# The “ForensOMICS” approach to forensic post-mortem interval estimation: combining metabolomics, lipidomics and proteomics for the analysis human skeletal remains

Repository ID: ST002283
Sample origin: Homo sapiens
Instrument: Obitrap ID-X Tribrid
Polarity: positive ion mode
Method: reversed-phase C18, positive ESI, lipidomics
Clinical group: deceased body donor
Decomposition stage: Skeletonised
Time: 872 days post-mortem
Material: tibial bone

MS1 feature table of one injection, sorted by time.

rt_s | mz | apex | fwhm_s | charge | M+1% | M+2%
577 | 557.445 | 8.8e5 | 14 | - | - | -
577 | 651.456 | 7.5e5 | 20 | - | - | -
577 | 764.641 | 6.7e5 | 9 | - | - | -
577 | 994.750 | 6.6e5 | 9 | - | - | -
577 | 564.359 | 6.6e5 | 16 | - | - | -
577 | 776.572 | 6.2e5 | 10 | - | - | -
577 | 789.658 | 5.7e5 | 11 | - | - | -
577 | 798.680 | 2.3e6 | 10 | - | - | -
577 | 865.687 | 7.8e5 | 13 | - | - | -
578 | 942.792 | 1.7e6 | 15 | - | - | -
578 | 709.947 | 7.2e5 | 24 | - | - | -
578 | 452.395 | 6.6e5 | 25 | - | - | -
578 | 1186.853 | 5.8e5 | 4 | - | - | -
578 | 608.598 | 1.6e6 | 4 | - | - | -
578 | 756.671 | 8.3e5 | 6 | - | - | -
578 | 537.676 | 7.0e5 | 5 | - | - | -
579 | 866.599 | 8.3e5 | 10 | - | - | -
579 | 597.751 | 7.4e5 | 9 | - | - | -
579 | 998.801 | 2.4e6 | 26 | - | - | -
579 | 933.714 | 2.1e6 | 14 | - | - | -
579 | 970.820 | 1.1e6 | 15 | - | - | -
579 | 984.804 | 1.1e6 | 12 | 1 | 57 | -
579 | 1018.865 | 1.0e6 | 14 | 1 | 84 | -
579 | 996.791 | 1.0e6 | 11 | - | - | -
579 | 1024.835 | 9.8e5 | 16 | - | - | -
579 | 869.723 | 6.8e5 | 11 | - | - | -
579 | 729.592 | 6.8e5 | 18 | - | - | -
579 | 877.661 | 6.8e5 | 8 | - | - | -
579 | 590.587 | 6.5e5 | 3 | - | - | -
580 | 836.696 | 2.9e6 | 11 | - | - | -
580 | 815.632 | 8.4e5 | 2 | - | - | -
581 | 1001.819 | 1.1e6 | 32 | - | - | -
581 | 469.361 | 6.9e5 | 4 | - | - | -
581 | 635.617 | 6.7e5 | 3 | - | - | -
581 | 757.036 | 5.8e5 | 9 | - | - | -
582 | 592.754 | 2.0e6 | 8 | - | - | -
582 | 995.831 | 8.8e5 | 17 | - | - | -
582 | 509.699 | 6.9e5 | 6 | - | - | -
582 | 934.717 | 1.3e6 | 11 | - | - | -
582 | 1034.857 | 1.0e6 | 31 | - | - | -
582 | 616.603 | 6.4e5 | 3 | - | - | -
582 | 893.722 | 6.2e5 | 6 | - | - | -
584 | 844.702 | 2.4e6 | 13 | 1 | 70 | -
584 | 969.815 | 2.3e6 | 15 | - | - | -
584 | 624.957 | 6.2e5 | 5 | - | - | -
584 | 607.764 | 9.1e5 | 21 | - | - | -
584 | 758.666 | 8.8e5 | 4 | - | - | -
584 | 1025.841 | 8.6e5 | 9 | - | - | -
584 | 925.708 | 6.6e5 | 10 | - | - | -
585 | 548.393 | 2.3e6 | 6 | - | - | -
585 | 873.750 | 1.6e6 | 17 | - | - | -
585 | 621.770 | 1.4e6 | 11 | - | - | -
585 | 900.774 | 1.2e6 | 12 | - | - | -
585 | 1018.824 | 9.9e5 | 15 | - | - | -
585 | 583.410 | 8.9e5 | 16 | - | - | -
585 | 622.440 | 8.3e5 | 20 | - | - | -
585 | 874.712 | 7.2e5 | 5 | - | - | -
585 | 598.085 | 6.9e5 | 11 | - | - | -
585 | 1035.862 | 6.7e5 | 28 | - | - | -
585 | 627.436 | 6.4e5 | 9 | - | - | -
585 | 557.444 | 6.0e5 | 5 | - | - | -
585 | 842.694 | 1.4e6 | 16 | - | - | -
585 | 1002.830 | 1.3e6 | 20 | 1 | 71 | -
585 | 524.374 | 8.8e5 | 29 | - | - | -
585 | 981.853 | 7.4e5 | 7 | - | - | -
585 | 1022.820 | 7.2e5 | 6 | - | - | -
585 | 820.012 | 6.9e5 | 10 | - | - | -
585 | 724.624 | 6.8e5 | 4 | - | - | -
585 | 778.656 | 6.5e5 | 6 | - | - | -
585 | 666.131 | 6.2e5 | 4 | - | - | -
585 | 779.049 | 5.9e5 | 10 | - | - | -
586 | 783.690 | 1.8e6 | 11 | - | - | -
586 | 804.671 | 1.7e6 | 4 | 1 | 57 | -
586 | 1050.852 | 9.3e5 | 13 | - | - | -
586 | 605.550 | 8.7e5 | 5 | - | - | -
586 | 696.592 | 7.1e5 | 4 | - | - | -
586 | 801.062 | 6.9e5 | 6 | - | - | -
586 | 666.604 | 1.2e6 | 5 | - | - | -
586 | 943.721 | 9.3e5 | 8 | - | - | -
586 | 969.737 | 7.7e5 | 10 | - | - | -
586 | 981.773 | 7.5e5 | 4 | - | - | -
587 | 918.775 | 2.5e6 | 14 | - | - | -
587 | 996.841 | 7.5e5 | 11 | - | - | -
587 | 709.947 | 6.1e5 | 7 | - | - | -
589 | 899.770 | 2.4e6 | 16 | - | - | -
589 | 919.778 | 1.8e6 | 10 | - | - | -
589 | 859.103 | 9.1e5 | 6 | - | - | -
589 | 628.499 | 7.9e5 | 23 | - | - | -
589 | 856.752 | 7.3e5 | 5 | - | - | -
589 | 815.674 | 1.5e6 | 7 | 1 | 62 | -
589 | 980.845 | 1.3e6 | 13 | - | - | -
589 | 552.352 | 6.9e5 | 11 | 3 | 88 | -
590 | 916.760 | 2.1e6 | 10 | 1 | 71 | -
590 | 863.673 | 7.4e5 | 14 | - | - | -
590 | 813.699 | 1.8e6 | 4 | 1 | 43 | -
590 | 758.666 | 5.9e5 | 3 | - | - | -
591 | 841.691 | 2.9e6 | 13 | - | - | -
591 | 726.639 | 2.0e6 | 5 | 1 | 43 | -
591 | 817.715 | 1.9e6 | 4 | 1 | 55 | -
591 | 643.908 | 5.7e5 | 15 | - | - | -
591 | 1036.874 | 2.6e6 | 14 | 1 | 57 | 31
591 | 904.694 | 2.5e6 | 14 | - | - | -
591 | 898.766 | 2.4e6 | 16 | - | - | -
591 | 1013.799 | 2.4e6 | 6 | 1 | 77 | -
591 | 954.151 | 7.7e5 | 4 | - | - | -
591 | 989.677 | 7.2e5 | 4 | - | - | -
591 | 369.352 | 7.1e5 | 11 | - | - | -
591 | 672.526 | 6.7e5 | 7 | - | - | -
591 | 601.470 | 6.4e5 | 17 | - | - | -
592 | 616.960 | 7.9e5 | 29 | - | - | -
592 | 670.611 | 2.7e6 | 4 | 1 | 56 | -
592 | 597.751 | 8.5e5 | 15 | - | - | -
592 | 875.754 | 7.5e5 | 13 | - | - | -
592 | 666.131 | 7.4e5 | 3 | - | - | -
593 | 857.683 | 2.2e6 | 16 | - | - | -
593 | 910.750 | 1.7e6 | 11 | - | - | -
593 | 757.036 | 7.4e5 | 8 | - | - | -
593 | 907.260 | 6.9e5 | 3 | - | - | -
593 | 954.775 | 2.8e6 | 20 | - | - | -
593 | 583.076 | 1.1e6 | 6 | - | - | -
593 | 849.737 | 6.4e5 | 14 | - | - | -
594 | 980.797 | 8.7e5 | 6 | - | - | -
595 | 539.384 | 1.0e6 | 35 | - | - | -
595 | 830.719 | 7.7e5 | 12 | - | - | -
595 | 644.595 | 1.5e6 | 5 | - | - | -
595 | 567.027 | 6.6e5 | 11 | - | - | -
595 | 952.762 | 6.6e5 | 23 | - | - | -
596 | 493.651 | 7.6e5 | 9 | - | - | -
596 | 1015.804 | 6.9e5 | 14 | - | - | -
596 | 925.143 | 6.1e5 | 6 | - | - | -
596 | 583.410 | 7.9e5 | 11 | - | - | -
596 | 508.326 | 7.2e5 | 5 | - | - | -
597 | 829.717 | 1.8e6 | 10 | - | - | -
597 | 793.065 | 1.5e6 | 6 | - | - | -
597 | 776.573 | 7.0e5 | 14 | - | - | -
597 | 552.352 | 6.4e5 | 5 | - | - | -
597 | 775.987 | 1.1e6 | 16 | - | - | -
597 | 636.781 | 1.1e6 | 16 | - | - | -
597 | 624.957 | 7.3e5 | 4 | - | - | -
599 | 682.598 | 1.2e6 | 8 | - | - | -
599 | 557.445 | 7.2e5 | 9 | - | - | -
599 | 647.459 | 7.0e5 | 13 | - | - | -
599 | 628.464 | 6.9e5 | 21 | - | - | -
599 | 584.437 | 6.4e5 | 25 | - | - | -
599 | 1012.193 | 6.3e5 | 8 | - | - | -
599 | 768.671 | 1.6e6 | 8 | - | - | -
600 | 708.614 | 1.6e6 | 12 | 1 | 48 | -
600 | 1053.769 | 1.5e6 | 9 | - | - | -
600 | 821.706 | 1.4e6 | 14 | - | - | -
600 | 823.721 | 1.1e6 | 5 | - | - | -
600 | 967.665 | 1.1e6 | 17 | 2 | 110 | -
600 | 537.677 | 7.6e5 | 4 | - | - | -
600 | 685.566 | 5.8e5 | 22 | - | - | -
600 | 954.150 | 5.6e5 | 3 | - | - | -
601 | 867.704 | 1.6e6 | 20 | - | - | -
601 | 810.717 | 1.4e6 | 22 | 1 | 73 | -
601 | 848.733 | 1.1e6 | 22 | - | - | -
601 | 769.675 | 1.1e6 | 7 | - | - | -
601 | 969.844 | 1.1e6 | 11 | - | - | -
601 | 839.714 | 9.7e5 | 5 | 1 | 77 | -
601 | 1170.856 | 9.6e5 | 6 | - | - | -
601 | 563.738 | 8.9e5 | 7 | - | - | -
601 | 612.761 | 6.9e5 | 13 | - | - | -
601 | 940.817 | 2.2e6 | 9 | 1 | 67 | -
601 | 801.696 | 1.7e6 | 9 | 1 | 69 | -
601 | 549.063 | 7.3e5 | 5 | - | - | -
601 | 1034.856 | 5.8e5 | 4 | - | - | -
602 | 651.122 | 9.1e5 | 23 | - | - | -
602 | 554.394 | 6.9e5 | 5 | - | - | -
602 | 864.039 | 6.8e5 | 15 | - | - | -
602 | 568.735 | 8.8e5 | 11 | - | - | -
603 | 910.124 | 1.3e6 | 10 | - | - | -
603 | 924.641 | 1.3e6 | 12 | - | - | -
603 | 796.696 | 1.0e6 | 10 | - | - | -
603 | 540.411 | 7.4e5 | 50 | - | - | -
603 | 902.629 | 1.6e6 | 9 | - | - | -
603 | 797.498 | 1.4e6 | 4 | - | - | -
603 | 968.669 | 7.6e5 | 27 | - | - | -
603 | 776.574 | 7.2e5 | 6 | - | - | -
603 | 643.908 | 6.8e5 | 15 | - | - | -
603 | 662.646 | 6.5e5 | 10 | - | - | -
603 | 624.957 | 5.6e5 | 4 | - | - | -
604 | 822.717 | 1.5e6 | 11 | - | - | -
604 | 863.537 | 7.6e5 | 13 | - | - | -
604 | 452.359 | 6.7e5 | 15 | - | - | -
604 | 997.805 | 2.4e6 | 15 | - | - | -
604 | 612.427 | 7.5e5 | 5 | - | - | -
605 | 508.326 | 8.1e5 | 9 | - | - | -
605 | 597.752 | 5.9e5 | 5 | - | - | -
606 | 1020.880 | 2.7e6 | 16 | - | - | -
606 | 734.630 | 1.3e6 | 11 | 1 | 41 | -
606 | 650.645 | 7.0e5 | 7 | - | - | -
606 | 594.947 | 5.9e5 | 18 | - | - | -
606 | 881.118 | 9.4e5 | 5 | - | - | -
606 | 986.837 | 8.3e5 | 16 | 1 | 61 | -
606 | 637.115 | 6.3e5 | 8 | - | - | -
607 | 918.805 | 1.4e6 | 6 | - | - | -
607 | 842.026 | 6.8e5 | 21 | - | - | -
607 | 865.597 | 2.6e6 | 2 | - | - | -
607 | 880.616 | 2.2e6 | 4 | - | - | -
